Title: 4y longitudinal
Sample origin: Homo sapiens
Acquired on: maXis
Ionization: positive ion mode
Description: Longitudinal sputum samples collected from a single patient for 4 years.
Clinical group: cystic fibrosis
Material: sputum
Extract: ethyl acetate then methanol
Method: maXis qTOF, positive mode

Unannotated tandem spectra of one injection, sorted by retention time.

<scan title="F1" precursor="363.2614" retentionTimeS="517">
<masses>149.018 210.144 185.077 137.089 97.912 359.252 324.253 147.113 321.154 361.275 286.153 295.199 299.126 307.232 150.989 165.080 226.941 307.159 341.233 327.226 258.174 303.159</masses>
<heights>999 269 214 207 200 193 176 165 165 158 155 155 152 152 145 145 145 145 138 134 127 127</heights>
</scan>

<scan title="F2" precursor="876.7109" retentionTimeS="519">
<masses>184.068 815.575 808.591 873.652 185.071 809.582 746.490 457.314 728.510 874.660 815.614 237.120 784.575 357.020 805.538 569.389 813.581 505.339 729.509 138.048 244.157 872.650</masses>
<heights>999 159 140 135 133 127 116 114 108 101 95 90 90 88 85 84 80 79 75 74 74 74</heights>
</scan>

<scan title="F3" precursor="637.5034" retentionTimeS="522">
<masses>313.178 621.304 397.274 635.379 168.056 347.289 335.172 398.288 313.216 312.345 325.165 590.899 105.986 115.086 223.088 303.138 337.023 398.329 137.131 240.113 251.091 443.289</masses>
<heights>999 968 861 784 753 646 607 484 476 469 453 453 438 438 438 438 438 415 407 407 407 407</heights>
</scan>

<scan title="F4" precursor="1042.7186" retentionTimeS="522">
<masses>556.530 557.530 536.507 558.544 537.502 880.615 784.568 571.379 184.071 846.539 698.564 516.875 566.761 684.516 569.417 570.393 720.631 788.569 325.106 425.291 754.518 247.244</masses>
<heights>999 544 449 318 238 177 174 168 165 165 162 159 159 153 150 150 150 147 140 137 137 134</heights>
</scan>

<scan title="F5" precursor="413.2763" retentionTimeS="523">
<masses>339.218 301.133 189.011 341.236 327.251 111.112 337.209 166.053 345.228 95.041 124.998 190.014 358.230 313.195 184.068 247.069 343.198 321.195 171.020 214.035 312.299 199.990</masses>
<heights>999 668 632 514 455 448 448 441 441 411 411 404 404 389 367 353 345 338 330 323 323 316</heights>
</scan>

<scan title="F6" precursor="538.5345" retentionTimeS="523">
<masses>256.258 309.273 236.122 478.324 339.219 337.197 203.142 482.414 284.150 357.236 117.086 167.057 234.109 263.066 295.199 147.081 310.275 440.023 477.467 421.226 282.285 85.025</masses>
<heights>999 855 404 312 280 272 260 260 256 256 244 220 220 216 216 208 208 208 208 204 200 196</heights>
</scan>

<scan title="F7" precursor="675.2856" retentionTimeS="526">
<masses>565.236 184.071 509.181 155.018 566.252 236.257 336.190 621.299 510.184 130.157 321.036 335.173 672.477 354.273 523.381 453.115 627.169 629.156 481.270 272.251 223.045 417.246</masses>
<heights>999 929 789 689 659 649 629 599 589 569 559 549 539 529 529 490 490 490 480 470 460 460</heights>
</scan>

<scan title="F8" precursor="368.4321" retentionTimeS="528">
<masses>99.036 96.973 138.048 161.961 347.753 324.336 267.153 248.033 340.141 127.031 202.154 309.020 357.166 269.023 147.110 258.164 324.330 264.927 231.268 250.074 334.074</masses>
<heights>999 670 608 587 587 577 556 515 515 505 474 463 463 453 443 432 432 402 391 319 196</heights>
</scan>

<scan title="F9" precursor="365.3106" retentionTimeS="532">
<masses>345.284 163.125 111.125 138.046 196.129 252.221 181.127 318.088 175.142 302.155 184.066 200.849 123.112 361.265 310.256 149.017 349.247 127.125 150.020 179.079 128.105 135.104</masses>
<heights>999 983 968 937 937 890 859 859 812 812 765 749 734 718 702 687 687 656 656 640 609 546</heights>
</scan>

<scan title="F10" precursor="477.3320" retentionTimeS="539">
<masses>153.048 365.190 417.292 305.171 253.066 171.059 366.190 474.348 316.203 475.359 310.088 56.953 217.193 73.904 306.198 277.135 155.055 314.130 148.041 126.052 175.219 430.068</masses>
<heights>999 864 588 270 260 170 126 126 121 116 112 102 102 98 98 97 95 91 89 88 88 88</heights>
</scan>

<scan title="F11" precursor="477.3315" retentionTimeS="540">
<masses>365.189 153.049 253.068 154.053 417.297 171.065 193.039 123.112 421.468 125.054 469.882 150.108 305.174 63.038 107.075 240.117 103.049 297.189 155.008 366.198 121.096 275.187</masses>
<heights>999 806 311 285 222 196 181 176 176 173 164 158 155 153 150 147 141 141 135 135 132 127</heights>
</scan>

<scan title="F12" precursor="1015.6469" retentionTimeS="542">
<masses>395.308 391.278 393.292 644.287 643.298 396.310 321.975 337.271 577.525 646.332 416.292 478.324 743.584 586.535 592.457 395.185 369.292 573.850 614.449 266.328 683.220 733.538</masses>
<heights>999 421 330 285 245 212 156 156 144 136 134 131 131 129 129 126 121 121 121 116 116 116</heights>
</scan>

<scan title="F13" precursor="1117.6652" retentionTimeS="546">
<masses>497.323 498.327 499.326 500.342 496.946 257.113 501.186 494.315 569.468 644.288 728.577 643.294 916.539 495.652 748.615 840.493 409.725 497.394 675.539 706.562 365.345 646.411</masses>
<heights>999 384 164 78 67 66 65 63 61 61 61 57 57 56 55 55 54 54 54 54 53 53</heights>
</scan>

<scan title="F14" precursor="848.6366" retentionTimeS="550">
<masses>184.068 506.488 250.246 507.492 846.629 488.477 185.069 830.600 845.610 848.646 490.498 790.577 508.505 789.570 489.475 243.113 780.555 782.573 186.069 384.392 456.288 146.976</masses>
<heights>999 296 162 106 97 76 72 71 59 58 55 55 48 43 40 40 40 39 38 37 36 36</heights>
</scan>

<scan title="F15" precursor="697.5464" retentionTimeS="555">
<masses>184.068 515.459 638.455 514.456 639.460 339.289 492.478 695.528 504.909 106.912 640.468 516.465 209.052 419.954 561.504 307.103 585.216 694.515 274.135 155.083 164.932 206.048</masses>
<heights>999 306 288 268 180 63 46 46 45 43 42 41 40 40 40 39 39 39 38 38 38 38</heights>
</scan>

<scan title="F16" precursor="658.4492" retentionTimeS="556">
<masses>292.155 573.403 310.160 598.405 339.291 230.156 191.118 646.443 361.023 371.233 613.932 228.134 286.331 485.145 577.459 274.132 293.149 405.272 600.426 145.114 313.249 351.291</masses>
<heights>999 439 425 425 404 397 383 376 347 347 340 333 326 326 326 305 305 298 298 290 283 283</heights>
</scan>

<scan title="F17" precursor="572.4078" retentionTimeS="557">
<masses>248.125 266.132 460.264 279.184 313.179 512.376 314.175 400.244 267.138 268.144 230.108 330.173 513.375 202.112 251.101 239.149 349.139 135.127 529.306 211.018 570.400 328.862</masses>
<heights>999 951 851 794 513 481 405 393 381 353 341 337 313 273 261 257 233 225 225 213 213 209</heights>
</scan>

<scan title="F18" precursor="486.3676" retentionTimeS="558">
<masses>374.229 377.205 426.802 184.066 162.896 262.743 171.110 262.102 268.971 219.176 326.280 277.283 122.052 432.058 107.076 108.079 195.057 351.156 353.157 484.470 306.987 458.228</masses>
<heights>999 588 578 568 539 529 509 509 500 460 451 441 431 421 392 392 392 392 392 392 382 372</heights>
</scan>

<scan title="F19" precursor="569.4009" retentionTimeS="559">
<masses>279.190 313.176 248.123 329.173 566.549 353.146 253.103 309.275 525.363 329.198 520.499 266.141 461.291 249.124 255.235 339.312 433.370 499.322 152.150 299.143 416.194 280.194</masses>
<heights>999 556 465 309 229 225 214 203 203 200 196 189 189 185 185 182 182 182 178 178 178 171</heights>
</scan>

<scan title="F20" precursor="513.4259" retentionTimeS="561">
<masses>133.082 181.047 283.257 283.179 256.260 485.417 314.176 285.275 143.113 284.956 213.032 219.056 270.282 465.253 231.114 281.153 368.337 211.070 329.165 391.375 411.355 410.310</masses>
<heights>999 971 846 832 735 735 721 707 693 624 610 610 596 583 568 568 568 555 555 541 541 527</heights>
</scan>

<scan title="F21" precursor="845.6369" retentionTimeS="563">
<masses>184.069 789.557 780.563 785.526 124.034 520.523 175.205 325.156 264.268 366.183 787.551 817.604 185.066 277.217 784.528 331.096 427.267 575.500 782.586 798.652 845.647 342.200</masses>
<heights>999 186 163 133 122 110 97 97 90 90 89 89 87 85 85 83 81 81 81 81 81 80</heights>
</scan>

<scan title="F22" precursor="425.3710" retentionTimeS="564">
<masses>188.998 417.917 311.277 152.974 270.066 143.010 210.086 238.086 266.956 223.213 161.005 229.936 257.066 258.001 316.030 352.205 358.242 158.992 252.986 361.208 414.670 359.211</masses>
<heights>999 999 963 874 856 839 820 803 731 696 678 678 642 624 624 571 571 464 446 410 357 339</heights>
</scan>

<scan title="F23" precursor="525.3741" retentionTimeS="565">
<masses>313.173 285.145 525.368 235.160 263.204 314.175 184.071 299.163 271.142 315.174 355.209 133.079 185.071 341.287 522.594 275.880 411.217 335.173 506.371 469.256 261.216 321.207</masses>
<heights>999 978 411 406 380 307 302 302 291 276 265 255 255 245 239 234 234 219 219 213 208 203</heights>
</scan>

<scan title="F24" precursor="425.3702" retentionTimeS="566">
<masses>176.001 396.238 87.091 184.068 321.186 381.324 200.009 303.976 109.092 189.997 180.953 187.014 238.965 331.240 183.023 366.365 320.737 109.143 130.055 406.129 307.110 113.003</masses>
<heights>999 983 937 830 830 814 768 768 753 753 722 722 676 676 645 630 615 599 599 584 569 553</heights>
</scan>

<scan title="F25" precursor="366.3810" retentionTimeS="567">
<masses>284.290 285.288 150.023 222.203 236.229 352.193 97.090 143.024 286.300 199.172 324.325 48.970 255.209 264.257 257.991 265.267 347.935</masses>
<heights>999 230 132 130 121 119 102 102 102 94 89 85 85 85 83 60 45</heights>
</scan>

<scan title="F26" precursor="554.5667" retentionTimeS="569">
<masses>270.274 311.289 271.287 312.293 283.257 298.307 313.178 241.051 360.214 145.116 314.183 288.284 281.273 133.075 113.137 267.151 465.162 272.287 109.095 248.155 137.124 299.312</masses>
<heights>999 943 421 377 257 253 250 227 227 205 198 194 190 186 183 168 168 164 160 160 157 157</heights>
</scan>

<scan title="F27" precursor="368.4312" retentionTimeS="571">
<masses>284.290 199.136 325.318 109.068 262.050 324.329 365.771 285.292 118.912 143.122 366.371 222.274 295.900 311.298</masses>
<heights>999 205 205 193 186 182 178 166 154 134 130 99 83 28</heights>
</scan>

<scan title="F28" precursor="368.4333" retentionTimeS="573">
<masses>284.291 285.299 366.366 148.104 244.172 257.142 204.054 248.186 198.961 258.040 324.313 286.297 323.118</masses>
<heights>999 922 845 692 519 490 471 413 384 365 327 259 125</heights>
</scan>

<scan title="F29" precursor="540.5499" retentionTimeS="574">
<masses>256.258 284.290 285.291 311.286 264.265 282.275 260.294 249.190 284.331 537.420 300.290 289.162 525.504 265.261 538.587 147.098 412.250 274.260 137.128 302.293 272.251 441.288</masses>
<heights>999 353 341 312 304 247 238 234 234 234 210 201 201 197 197 193 189 181 177 177 169 169</heights>
</scan>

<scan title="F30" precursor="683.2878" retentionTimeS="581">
<masses>325.161 668.536 609.423 269.095 437.288 308.145 494.341 193.134 101.091 341.335 184.012 553.371 557.873 326.169 184.071 263.114 609.457 309.151 313.045 265.096 311.099 425.217</masses>
<heights>999 868 497 469 442 437 398 388 355 355 344 333 328 322 311 300 295 289 289 284 284 284</heights>
</scan>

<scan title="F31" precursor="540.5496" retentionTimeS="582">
<masses>311.287 256.255 221.075 283.260 418.369 311.316 313.178 315.192 315.924 199.091 312.318 284.284 538.459 117.084 312.295 188.025 249.049 205.110 497.275 297.274 299.163 387.171</masses>
<heights>999 733 663 624 476 460 460 460 453 445 437 422 406 398 383 375 367 351 336 320 320 320</heights>
</scan>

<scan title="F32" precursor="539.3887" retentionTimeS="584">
<masses>313.176 299.161 256.258 249.175 314.173 311.297 284.294 300.163 539.382 165.820 212.124 263.193 507.326 181.948 242.146 257.267 315.176 442.305 155.137 498.279 274.267 140.073</masses>
<heights>999 738 658 518 504 476 415 341 303 285 285 271 266 252 252 252 252 233 219 219 215 205</heights>
</scan>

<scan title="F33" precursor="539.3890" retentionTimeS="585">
<masses>299.163 313.177 300.158 314.184 256.258 249.180 311.290 315.181 498.276 283.256 343.198 403.236 263.188 90.886 301.167 457.339 284.293 257.259 302.186 351.220 361.193 302.162</masses>
<heights>999 959 266 228 221 207 207 200 195 193 134 129 127 125 125 125 120 115 115 115 115 110</heights>
</scan>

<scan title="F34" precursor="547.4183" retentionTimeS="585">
<masses>313.177 311.160 545.309 314.186 177.107 539.577 291.125 379.191 104.995 113.126 294.147 378.409 533.415 120.986 146.975 339.331 543.772 210.178 433.404 432.382 383.133 121.002</masses>
<heights>999 484 305 216 176 176 173 170 163 160 160 160 157 148 145 145 145 142 142 139 133 130</heights>
</scan>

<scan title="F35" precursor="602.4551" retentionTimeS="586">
<masses>225.070 600.420 207.066 493.287 490.303 337.187 281.138 226.071 488.293 432.369 197.083 428.279 531.382 224.842 247.007 245.093 433.277 438.289 198.073 596.129 230.144 554.959</masses>
<heights>999 623 588 473 396 381 354 342 308 273 242 235 235 231 231 223 223 223 211 208 204 200</heights>
</scan>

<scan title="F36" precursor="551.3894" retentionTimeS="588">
<masses>311.162 313.176 315.171 312.166 263.190 314.182 372.023 52.045 522.758 298.301 353.139 293.152 120.987 151.063 241.123 313.277 238.132 162.103 270.314 310.154 265.946 270.282</masses>
<heights>999 693 336 332 294 287 125 123 110 104 104 101 99 99 99 99 93 91 91 91 89 89</heights>
</scan>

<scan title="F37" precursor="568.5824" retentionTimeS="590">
<masses>284.290 283.260 312.323 311.290 312.293 285.293 282.282 248.143 278.205 445.276 545.643 210.132 329.159 188.099 183.777 115.990 302.305 539.919 257.171 531.318 311.343 198.827</masses>
<heights>999 714 601 566 430 375 194 162 155 148 143 139 139 136 134 132 132 132 127 127 125 123</heights>
</scan>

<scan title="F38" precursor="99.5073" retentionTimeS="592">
<masses>46.065</masses>
<heights>999</heights>
</scan>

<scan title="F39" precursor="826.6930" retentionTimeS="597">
<masses>184.068 185.071 627.533 823.639 824.644 822.636 763.557 202.108 460.398 183.828 146.975 280.089 824.566 310.130 55.964 186.069 297.092 309.129 824.918 183.971 579.392 413.168</masses>
<heights>999 117 63 62 60 56 49 42 40 40 39 38 37 36 35 35 35 35 35 35 35 34</heights>
</scan>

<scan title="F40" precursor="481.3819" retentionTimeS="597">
<masses>263.195 313.176 264.194 312.171 445.280 339.298 95.081 181.044 219.058 183.171 240.149 163.067 217.043 343.821 475.166 273.213 140.077 247.810 353.760 419.159 133.079 340.292</masses>
<heights>999 595 531 327 293 268 259 251 247 238 221 217 213 213 179 162 153 149 149 145 140 132</heights>
</scan>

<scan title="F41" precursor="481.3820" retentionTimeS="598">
<masses>263.191 313.175 312.164 281.210 467.405 356.306 255.213 265.197 151.102 297.302 340.300 371.798 407.823 235.158 124.072 253.145 122.052 314.188 264.198 251.176 309.198 400.030</masses>
<heights>999 928 532 526 422 357 344 344 331 331 331 331 331 311 298 298 292 292 286 279 279 279</heights>
</scan>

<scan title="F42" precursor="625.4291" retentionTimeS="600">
<masses>335.216 336.219 385.197 355.066 359.030 387.200 356.065 385.245 335.259 181.050 313.173 429.088 264.274 342.030 168.131 295.257 326.298 295.144 299.167 360.094 165.088 223.061</masses>
<heights>999 370 308 260 176 172 147 128 124 116 116 112 108 106 105 105 105 103 103 103 101 99</heights>
</scan>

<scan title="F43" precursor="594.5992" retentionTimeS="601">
<masses>283.260 338.340 455.303 108.077 285.280 292.229 312.328 591.412 279.175 123.105 271.257 311.326 192.054 166.078 212.988 431.348 151.080 309.272 284.284 522.408 166.936 197.888</masses>
<heights>999 424 321 312 287 287 287 278 273 268 253 244 224 214 214 214 210 210 200 200 195 195</heights>
</scan>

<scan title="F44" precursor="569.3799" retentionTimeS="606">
<masses>284.291 312.327 311.292 313.320 285.311 283.258 284.261 330.338 117.977 302.305 282.286 311.235 303.308 204.142 442.005 312.296 207.926 301.140 501.701 128.026 383.232 283.916</masses>
<heights>999 541 337 228 198 147 142 139 119 100 98 98 90 88 81 79 75 75 74 65 63 54</heights>
</scan>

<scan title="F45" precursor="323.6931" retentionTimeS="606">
<masses>196.940 285.272 206.935 206.975 238.987 171.038 272.097 234.996 215.055 252.946 271.124 230.063 136.043 185.004 198.940 156.038 153.913</masses>
<heights>999 476 415 415 377 369 353 330 323 323 323 307 300 292 284 230 46</heights>
</scan>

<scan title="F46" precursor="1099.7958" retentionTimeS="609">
<masses>569.361 570.366 571.365 572.366 569.451 568.562 569.564 548.682 267.762 348.763 349.102 433.205 509.546 245.152 569.212 365.071 485.908 207.246 517.137 568.197 512.758 284.103</masses>
<heights>999 400 143 108 68 47 47 39 37 36 34 33 33 32 32 31 30 30 29 29 29 28</heights>
</scan>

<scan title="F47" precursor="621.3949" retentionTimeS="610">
<masses>313.176 553.384 314.176 94.060 335.214 345.211 153.047 127.033 554.390 619.509 123.108 142.922 516.911 104.991 171.788 619.432 263.201 122.874 223.013 252.259 265.958 277.217</masses>
<heights>999 394 178 142 129 127 122 118 118 116 109 107 107 105 105 105 102 100 93 87 87 87</heights>
</scan>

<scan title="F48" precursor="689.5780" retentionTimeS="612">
<masses>184.067 553.388 161.101 555.380 70.084 372.230 603.535 124.996 186.073 471.344 183.820 249.131 405.135 345.198 210.016 313.171 265.248 424.237 441.159 47.966 342.233 431.100</masses>
<heights>999 280 181 135 128 107 107 98 98 98 96 95 95 88 86 83 79 79 79 78 78 78</heights>
</scan>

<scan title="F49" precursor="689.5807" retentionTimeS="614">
<masses>184.068 162.124 553.373 221.135 161.101 185.074 134.086 117.081 506.491 686.507 98.866 686.576 490.324 104.061 313.181 507.360 158.144 186.071 164.145 391.326 159.094 669.501</masses>
<heights>999 324 240 201 180 152 144 128 128 128 120 114 112 109 109 109 98 98 95 90 87 87</heights>
</scan>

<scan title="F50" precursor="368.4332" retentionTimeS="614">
<masses>324.330 365.139 366.185</masses>
<heights>999 639 320</heights>
</scan>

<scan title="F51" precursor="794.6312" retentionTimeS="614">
<masses>184.068 605.550 185.070 266.130 182.961 309.195 94.015 184.187 263.147 68.936 104.100 313.182 506.345 335.300 613.526 233.184 389.311 186.134 654.576 792.578 655.548 198.070</masses>
<heights>999 114 113 108 95 95 87 87 71 65 65 64 64 62 62 60 59 54 54 52 51 48</heights>
</scan>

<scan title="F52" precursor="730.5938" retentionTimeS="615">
<masses>339.285 340.286 184.069 589.543 337.270 197.113 153.163 135.112 163.911 202.141 118.923 330.234 165.159 138.083 305.296 203.148 392.283 353.161 280.080 587.551 727.466 304.254</masses>
<heights>999 904 440 412 365 331 279 275 270 270 265 265 260 256 256 251 246 241 237 232 227 223</heights>
</scan>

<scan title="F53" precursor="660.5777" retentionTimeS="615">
<masses>130.150 133.097 131.137 128.095 513.393 345.207 128.131 130.114 473.285 313.167 643.435 553.393</masses>
<heights>999 207 203 199 169 161 143 143 128 124 116 75</heights>
</scan>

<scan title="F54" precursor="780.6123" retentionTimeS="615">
<masses>184.067 109.093 361.271 420.317 177.112 249.197 333.311 388.284 203.168 175.145 392.296 393.285 137.089 183.998 361.310 422.337 248.233 105.883 387.284 335.330 271.234 554.400</masses>
<heights>999 236 161 158 154 146 144 144 139 136 136 129 127 127 124 124 117 115 110 107 97 97</heights>
</scan>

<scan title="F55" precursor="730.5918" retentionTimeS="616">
<masses>339.285 184.070 392.292 337.265 201.143 345.203 237.068 294.315 367.315 253.848 340.291 589.565 235.949 342.311 385.373 198.129 390.266 191.168 247.245 343.320 198.183 341.310</masses>
<heights>999 829 654 388 335 324 319 287 282 276 276 276 266 266 260 255 255 250 250 250 244 244</heights>
</scan>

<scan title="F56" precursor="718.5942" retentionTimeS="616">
<masses>184.067 185.073 185.096 186.066 362.295 184.094 190.155 345.203 189.136 577.556 190.120 187.126 409.264 183.961 716.579 355.076 544.353 693.730 576.021 681.616 173.207 576.609</masses>
<heights>999 98 98 96 96 95 91 89 86 81 75 74 74 72 63 54 54 51 44 39 37 37</heights>
</scan>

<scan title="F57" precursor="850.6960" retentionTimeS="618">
<masses>184.067 355.066 356.067 226.983 666.633 553.382 577.120 221.081 497.285 281.051 301.056 445.117 185.068 319.155 429.140 167.047 113.052 342.020 532.401 353.252 436.188 413.925</masses>
<heights>999 266 183 166 156 145 143 129 129 123 123 120 110 106 104 100 98 95 95 93 93 91</heights>
</scan>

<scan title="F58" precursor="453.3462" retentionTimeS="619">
<masses>187.032 188.033 347.120 263.030 179.178 451.249 366.681 205.040 160.070 184.071 186.957 413.269 447.281 143.897 311.112 227.754 162.130 110.010 187.104 187.148</masses>
<heights>999 183 140 131 122 122 100 98 89 87 79 72 72 70 65 63 57 55 37 26</heights>
</scan>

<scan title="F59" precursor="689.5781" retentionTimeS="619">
<masses>184.068 553.389 161.102 313.182 185.071 145.097 174.119 359.207 158.090 440.282 671.559 138.067 227.088 160.102 554.403 127.046 162.123 305.237 347.101 140.139 555.393 138.125</masses>
<heights>999 176 153 91 80 67 66 62 59 56 53 51 50 49 49 48 48 48 48 47 47 46</heights>
</scan>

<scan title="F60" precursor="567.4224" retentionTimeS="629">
<masses>313.177 327.192 328.200 284.290 314.182 277.210 311.289 315.174 263.192 312.320 193.010 329.194 283.258 565.458 264.200 191.768 166.084 120.098 295.230 341.237 226.183 260.067</masses>
<heights>999 738 195 119 107 97 75 74 68 67 57 55 52 49 48 43 38 38 37 37 37 37</heights>
</scan>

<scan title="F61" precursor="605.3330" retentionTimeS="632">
<masses>279.109 223.047 335.173 280.115 297.118 271.202 399.142 272.208 243.170 361.092 215.137 281.101 259.204 295.140 215.075 227.066 353.187 400.152 213.162 165.026 205.040 137.003</masses>
<heights>999 550 490 409 366 353 298 204 202 197 180 175 166 158 156 156 155 147 142 134 134 131</heights>
</scan>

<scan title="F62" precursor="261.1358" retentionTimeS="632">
<masses>248.132 261.132 245.115 246.123 117.955 237.193 202.870 121.103 230.086 143.999 232.092 223.061 220.096 146.091 231.111 143.077 127.965 194.080 201.094 200.130 204.847 248.265</masses>
<heights>999 870 849 790 660 579 559 550 539 490 490 470 460 450 440 430 380 380 370 330 330 150</heights>
</scan>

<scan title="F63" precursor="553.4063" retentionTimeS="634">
<masses>313.177 314.180 263.194 315.174 551.628 312.170 142.932 313.890 345.006 311.218 395.455 130.846 194.117 297.204 234.283 550.632</masses>
<heights>999 293 77 50 37 36 29 24 24 23 22 22 22 21 21 21</heights>
</scan>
